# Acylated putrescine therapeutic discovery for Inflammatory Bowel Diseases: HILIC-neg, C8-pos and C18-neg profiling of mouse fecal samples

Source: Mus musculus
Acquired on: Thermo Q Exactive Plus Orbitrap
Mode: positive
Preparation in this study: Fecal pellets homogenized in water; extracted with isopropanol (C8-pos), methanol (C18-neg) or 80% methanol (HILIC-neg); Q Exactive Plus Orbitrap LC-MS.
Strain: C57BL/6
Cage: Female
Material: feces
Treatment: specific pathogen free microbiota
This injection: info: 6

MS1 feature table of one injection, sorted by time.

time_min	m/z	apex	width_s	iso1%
0.51	449.154	8.9e5	14	-
0.53	237.075	8.0e5	14	-
0.53	238.067	3.5e5	14	-
0.57	252.045	1.1e6	3	11
0.58	319.150	4.6e5	5	11
0.58	276.084	1.6e6	2	-
0.58	453.100	1.2e6	2	15
0.58	301.150	1.1e6	3	12
0.58	303.155	7.7e5	2	12
0.58	333.165	4.6e5	3	15
0.58	330.095	4.4e5	2	-
0.58	309.137	4.3e5	2	-
0.58	258.074	4.0e5	2	-
0.58	585.142	4.0e5	2	24
0.58	254.113	3.7e5	3	-
0.59	315.095	3.8e5	2	12
0.59	522.203	6.1e5	5	-
0.59	243.112	5.5e5	1	-
0.59	381.079	5.4e5	3	-
0.59	282.048	4.6e5	2	-
0.59	527.158	3.8e5	3	-
0.59	296.066	3.3e5	1	-
0.60	437.126	1.1e6	5	17
0.60	432.171	8.1e5	4	19
0.60	237.135	7.6e5	5	-
0.60	280.092	5.7e5	2	-
0.60	258.110	5.7e5	6	-
0.60	360.150	5.6e5	4	-
0.60	314.121	5.2e5	5	-
0.60	299.121	3.9e5	2	-
0.60	234.099	3.6e5	6	-
0.60	569.169	3.4e5	4	-
0.60	288.107	3.3e5	6	-
0.60	300.129	9.8e5	5	-
0.60	406.132	8.9e5	5	-
0.60	422.106	7.2e5	4	17
0.60	365.105	6.6e5	5	-
0.60	266.095	5.2e5	4	-
0.60	266.075	4.6e5	5	-
0.60	378.201	4.3e5	5	-
0.60	427.136	4.2e5	2	-
0.60	378.176	3.4e5	9	-
0.60	383.115	3.3e5	2	-
0.61	260.197	5.0e5	6	-
0.61	373.197	3.3e5	5	-
0.61	393.169	9.1e5	3	26
0.61	271.165	7.4e5	5	-
0.61	277.089	7.0e5	5	-
0.61	245.161	4.2e5	4	-
0.61	465.170	3.8e5	5	-
0.61	245.150	3.7e5	6	-
0.61	230.186	3.6e5	4	-
0.61	246.181	3.5e5	6	-
0.61	266.186	1.5e6	5	17
0.61	327.095	1.2e6	4	14
0.61	299.160	1.0e6	5	15
0.61	368.218	9.8e5	7	19
0.61	239.139	8.9e5	9	-
0.61	253.155	8.3e5	7	26
0.61	259.129	8.2e5	6	-
0.61	353.171	7.5e5	7	-
0.61	283.165	7.4e5	5	-
0.61	246.134	5.5e5	6	-
0.61	248.149	5.5e5	5	-
0.61	226.107	5.4e5	6	-
0.61	428.149	5.3e5	3	-
0.61	253.118	4.9e5	9	-
0.61	257.150	4.8e5	9	-
0.61	329.171	4.6e5	5	-
0.61	343.186	4.6e5	6	-
0.61	284.149	4.3e5	7	-
0.61	347.160	4.2e5	8	-
0.61	456.171	4.2e5	3	-
0.61	314.160	4.1e5	5	-
0.61	265.191	4.0e5	7	-
0.61	251.139	4.0e5	8	-
0.61	280.202	3.9e5	5	-
0.61	340.132	3.8e5	4	-
0.61	327.192	3.6e5	8	-
0.61	389.192	3.5e5	5	-
0.61	359.181	3.5e5	9	-
0.61	247.079	3.3e5	5	-
0.62	284.197	1.5e6	3	14
0.62	269.150	1.5e6	5	18
0.62	317.150	1.4e6	5	28
0.62	261.095	1.4e6	5	10
0.62	287.142	1.4e6	4	22
0.62	326.207	1.3e6	8	-
0.62	271.140	1.3e6	5	-
0.62	354.155	1.1e6	4	20
0.62	255.134	1.0e6	9	-
0.62	281.111	9.8e5	4	-
0.62	354.202	9.5e5	9	18
0.62	281.186	9.0e5	5	17
0.62	294.181	8.4e5	6	16
0.62	337.176	8.3e5	8	27
0.62	313.176	8.3e5	5	-
0.62	333.144	8.0e5	6	26
0.62	336.192	7.9e5	8	23
0.62	281.150	7.8e5	9	17
0.62	306.181	7.1e5	8	27
0.62	311.197	7.0e5	4	20
0.62	237.160	6.9e5	7	-
0.62	240.123	6.4e5	7	-
0.62	282.181	6.4e5	5	-
0.62	323.160	6.3e5	8	-
0.62	291.134	6.1e5	6	-
0.62	230.139	6.1e5	5	-
0.62	254.186	5.6e5	3	-
0.62	302.121	5.4e5	5	-
0.62	241.118	5.0e5	8	-
0.62	310.129	5.0e5	7	-
0.62	319.166	4.7e5	8	-
0.62	313.139	4.7e5	8	-
0.62	304.166	4.6e5	7	-
0.62	269.161	4.3e5	9	-
0.62	377.172	4.3e5	8	-
0.62	287.160	4.3e5	5	-
0.62	283.140	4.2e5	6	-
0.62	371.181	4.2e5	6	-
0.62	370.197	4.1e5	5	-
0.62	359.265	4.1e5	5	-
0.62	272.113	3.9e5	6	-
0.62	301.176	3.9e5	6	-
0.62	382.234	3.9e5	9	-
0.62	280.166	3.9e5	6	-
0.62	340.223	3.8e5	8	-
0.62	277.068	3.8e5	5	-
0.62	288.203	3.6e5	5	-
0.62	258.145	3.3e5	5	-
0.62	254.139	3.3e5	6	-
0.62	348.192	3.3e5	9	-
0.62	345.180	3.2e5	4	-
0.62	273.144	7.5e5	8	-
0.62	245.082	5.0e5	5	-
0.62	241.155	4.8e5	6	-
0.62	315.171	3.3e5	3	-
0.62	307.090	3.2e5	4	-
0.63	293.150	5.5e5	8	-
0.63	223.144	4.3e5	8	-
0.63	396.213	4.1e5	7	-
0.63	237.084	1.4e6	5	-
0.63	285.144	6.2e5	9	-
0.63	229.118	5.7e5	9	-
0.63	237.123	5.4e5	9	-
0.63	312.144	5.0e5	7	-
0.63	312.125	4.6e5	5	-
0.63	254.102	4.5e5	10	-
0.63	300.144	4.2e5	9	-
0.63	296.197	4.0e5	8	-
0.63	238.107	4.0e5	9	-
0.64	225.123	1.2e6	9	-
0.64	228.084	6.6e5	4	-
0.64	270.181	5.2e5	5	-
0.64	334.176	4.3e5	8	-
0.64	296.149	4.1e5	8	-
0.64	295.127	1.3e6	5	-
0.65	231.084	9.2e5	4	-
0.65	300.105	3.4e5	11	-
0.65	252.084	8.7e5	4	14
0.65	291.095	4.8e5	4	-
0.66	310.138	4.4e5	3	-
0.66	251.101	4.4e5	6	-
0.66	380.118	4.3e5	4	-
0.66	270.095	3.9e5	4	-
0.66	293.111	3.3e5	4	-
0.66	230.102	7.9e5	5	-
0.66	255.145	4.2e5	6	-
0.67	269.113	9.1e5	6	-
0.67	319.129	8.6e5	7	-
0.67	253.166	5.7e5	3	-
0.67	268.117	4.8e5	8	-
0.67	285.156	3.5e5	10	-
0.68	528.271	1.0e6	2	88
0.68	600.639	9.3e5	2	57
0.68	783.390	8.3e5	2	42
0.68	697.352	5.8e5	4	-
0.68	629.990	4.8e5	2	-
0.68	557.956	4.2e5	2	-
0.68	612.320	4.1e5	3	-
0.68	653.828	3.5e5	4	-
0.69	322.213	1.5e6	4	-
0.69	231.134	5.7e5	5	-
0.69	235.144	5.3e5	8	-
0.69	251.176	4.9e5	8	-
0.69	352.187	3.9e5	9	-
0.69	409.245	3.7e5	4	-
0.69	223.108	3.4e5	9	-
0.69	318.182	3.3e5	2	-
0.69	345.153	1.8e6	3	-
0.69	220.118	1.3e6	4	-
0.69	246.207	1.1e6	3	-
0.69	432.281	1.1e6	3	-
0.69	310.176	1.0e6	5	-
0.69	239.149	8.8e5	3	-
0.69	344.228	8.7e5	3	-
0.69	320.197	7.5e5	4	-
0.69	564.360	7.0e5	3	-
0.69	442.270	6.9e5	4	-
0.69	307.165	6.8e5	9	-
0.69	232.155	5.9e5	3	-
0.69	380.218	5.8e5	8	-
0.69	228.069	5.7e5	3	-
0.69	414.202	5.4e5	4	-
0.69	283.175	5.3e5	3	-
0.69	260.160	5.1e5	8	-
0.69	281.092	5.1e5	5	-
0.69	346.213	5.0e5	3	-
0.69	270.134	5.0e5	9	-
0.69	326.161	4.8e5	4	-
0.69	608.386	4.6e5	3	-
0.69	705.274	4.5e5	3	-
0.69	321.145	4.5e5	5	-
0.69	336.228	4.5e5	3	-
0.69	329.152	4.4e5	4	-
0.69	233.150	4.4e5	4	-
0.69	307.177	4.3e5	5	-
0.69	222.113	4.2e5	5	-
0.69	361.126	4.2e5	3	-
0.69	376.223	4.2e5	4	-
0.69	301.126	4.1e5	3	-
0.69	296.160	4.0e5	8	-
0.69	383.182	4.0e5	4	-
0.69	273.074	3.9e5	4	-
0.69	652.412	3.8e5	2	-
0.69	324.145	3.7e5	5	-
0.69	402.234	3.6e5	3	-
0.69	268.202	3.6e5	4	-
0.69	293.186	3.5e5	8	-
0.69	312.192	3.5e5	4	-
0.69	645.275	3.4e5	3	-
0.69	271.081	3.4e5	5	-
0.69	221.165	3.3e5	3	-
0.69	260.149	3.3e5	6	-
0.69	430.210	3.3e5	4	-
0.69	374.207	3.2e5	3	-
0.69	256.191	3.2e5	3	-
0.69	303.134	1.9e6	4	29
0.69	407.229	1.6e6	4	25
0.69	269.132	1.4e6	3	-
0.69	261.133	1.3e6	4	-
0.69	451.218	1.2e6	3	-
0.69	278.233	1.2e6	3	-
0.69	231.171	1.1e6	4	-
0.69	454.266	1.1e6	3	-
0.69	388.254	1.1e6	3	-
0.69	561.252	1.0e6	3	44
0.69	375.192	1.0e6	3	35
0.69	362.208	9.1e5	3	-
0.69	274.238	9.0e5	3	-
0.69	340.187	8.8e5	5	-
0.69	292.248	8.2e5	3	-
0.69	350.208	8.2e5	4	-
0.69	335.160	8.1e5	4	-
0.69	339.155	7.8e5	3	-
0.69	520.333	7.1e5	3	-
0.69	493.281	7.0e5	5	-
0.69	366.213	6.9e5	4	-
0.69	267.170	6.8e5	8	-
0.69	364.223	6.4e5	4	-
0.69	302.208	6.4e5	3	-
0.69	392.218	6.3e5	8	-
0.69	309.181	6.1e5	4	-
0.69	265.155	6.0e5	8	-
0.69	611.268	5.9e5	3	-
0.69	357.181	5.8e5	4	-
0.69	319.202	5.8e5	3	-
0.69	311.160	5.7e5	9	-
0.69	582.313	5.6e5	3	-
0.69	300.202	5.6e5	3	-
0.69	366.176	5.4e5	3	-
0.69	279.170	5.3e5	4	-
0.69	303.171	4.9e5	3	-
0.69	612.372	4.7e5	3	-
0.69	599.305	4.7e5	3	-
0.69	604.355	4.6e5	3	-
0.69	334.213	4.5e5	4	-
0.69	358.244	4.4e5	3	-
0.69	446.261	4.4e5	3	-
0.69	395.229	4.3e5	4	-
0.69	648.380	4.3e5	3	-
0.69	328.223	4.3e5	4	-
0.69	300.192	4.3e5	4	-
0.69	305.150	4.2e5	4	-
0.69	541.338	4.0e5	3	-
0.69	288.192	4.0e5	3	-
0.69	460.277	4.0e5	3	-
0.69	474.292	3.9e5	2	-
0.69	388.159	3.9e5	4	-
0.69	744.370	3.8e5	2	-
0.69	327.171	3.8e5	3	-
0.69	351.155	3.7e5	10	-
0.69	336.144	3.7e5	4	-
0.69	346.177	3.6e5	4	-
0.69	334.091	3.6e5	5	-
0.69	373.245	3.5e5	2	-
0.69	264.171	3.4e5	3	-
0.69	317.113	3.2e5	4	-
0.69	357.213	3.2e5	3	-
0.70	297.145	1.3e6	4	-
0.70	516.301	1.3e6	3	32
0.70	589.304	1.1e6	2	-
0.70	338.207	1.1e6	9	-
0.70	600.304	1.0e6	2	-
0.70	450.725	9.3e5	3	-
0.70	476.307	9.1e5	3	31
0.70	295.165	9.1e5	4	-
0.70	428.250	8.5e5	3	-
0.70	472.276	8.5e5	3	-
0.70	535.277	8.5e5	3	-
0.70	321.218	8.1e5	3	-
0.70	672.338	7.8e5	3	100
0.70	340.197	7.7e5	4	-
0.70	380.192	7.6e5	4	-
0.70	258.207	6.8e5	3	-
0.70	777.352	6.7e5	3	-
0.70	260.222	6.4e5	3	-
0.70	905.401	6.3e5	3	52
0.70	812.392	6.2e5	3	-
0.70	555.280	5.9e5	5	-
0.70	783.891	5.9e5	2	-
0.70	279.134	5.8e5	6	-
0.70	560.329	5.7e5	3	-
0.70	528.940	5.6e5	2	-
0.70	509.272	5.4e5	4	-
0.70	444.281	5.2e5	3	-
0.70	354.214	5.1e5	4	-
0.70	446.228	4.9e5	3	-
0.70	502.323	4.8e5	3	-
0.70	466.229	4.7e5	4	-
0.70	399.260	4.6e5	4	-
0.70	285.181	4.6e5	3	-
0.70	341.153	4.5e5	4	-
0.70	309.145	4.3e5	9	-
0.70	434.228	4.3e5	4	-
0.70	332.218	4.3e5	2	-
0.70	297.181	4.0e5	7	-
0.70	357.148	3.9e5	4	-
0.70	283.108	3.9e5	3	-
0.70	453.344	3.9e5	4	-
0.70	359.229	3.8e5	3	-
0.70	364.187	3.6e5	5	-
0.70	341.208	3.6e5	3	-
0.70	416.250	3.6e5	3	-
0.70	381.213	3.5e5	4	-
0.70	732.403	3.4e5	3	-
0.70	249.160	3.4e5	4	-
0.70	321.181	3.3e5	5	-
0.70	261.123	3.3e5	4	-
0.70	404.229	3.3e5	4	-
0.70	349.176	3.3e5	5	-
0.70	569.304	3.2e5	2	-
0.70	600.325	3.2e5	3	-
0.70	586.343	3.2e5	2	-
0.70	512.271	1.6e6	3	30
0.70	772.397	1.4e6	3	45
0.70	596.292	1.4e6	3	36
0.70	533.326	1.3e6	3	36
0.70	728.373	1.1e6	3	-
0.70	290.160	9.1e5	5	-
0.70	545.276	9.0e5	3	63
0.70	523.264	9.0e5	3	55
0.70	263.139	6.8e5	4	-
0.70	542.318	6.4e5	3	-
0.70	395.216	6.0e5	3	43
0.70	429.174	6.0e5	3	-
0.70	306.264	5.7e5	3	-
0.70	517.227	5.7e5	3	-
0.70	727.350	5.5e5	3	-
0.70	322.176	5.4e5	9	-
0.70	332.197	5.3e5	3	-
0.70	267.113	4.9e5	3	-
0.70	430.266	4.8e5	3	-
0.70	344.197	4.7e5	3	-
0.70	277.155	4.4e5	4	-
0.70	632.818	4.3e5	3	-
0.70	563.323	3.9e5	3	-
0.70	363.165	3.8e5	2	-
0.70	346.187	3.6e5	6	-
0.70	325.195	3.4e5	4	-
0.70	256.118	3.3e5	9	-
0.70	224.092	3.3e5	9	-
0.70	404.217	3.2e5	4	-
0.70	301.155	3.2e5	2	-
0.71	621.313	1.9e6	4	-
0.71	549.292	1.9e6	3	40
0.71	541.266	1.6e6	3	32
0.71	640.318	1.2e6	3	36
0.71	481.253	1.1e6	3	49
0.71	352.223	1.0e6	3	-
0.71	498.291	1.0e6	3	38
0.71	639.325	1.0e6	3	-
0.71	900.445	9.6e5	3	53
0.71	424.218	9.5e5	4	-
0.71	377.191	9.1e5	3	-
0.71	489.173	9.0e5	3	-
0.71	477.271	7.8e5	3	-
0.71	245.186	7.6e5	3	-
0.71	511.253	7.2e5	5	-
0.71	601.247	7.0e5	3	-
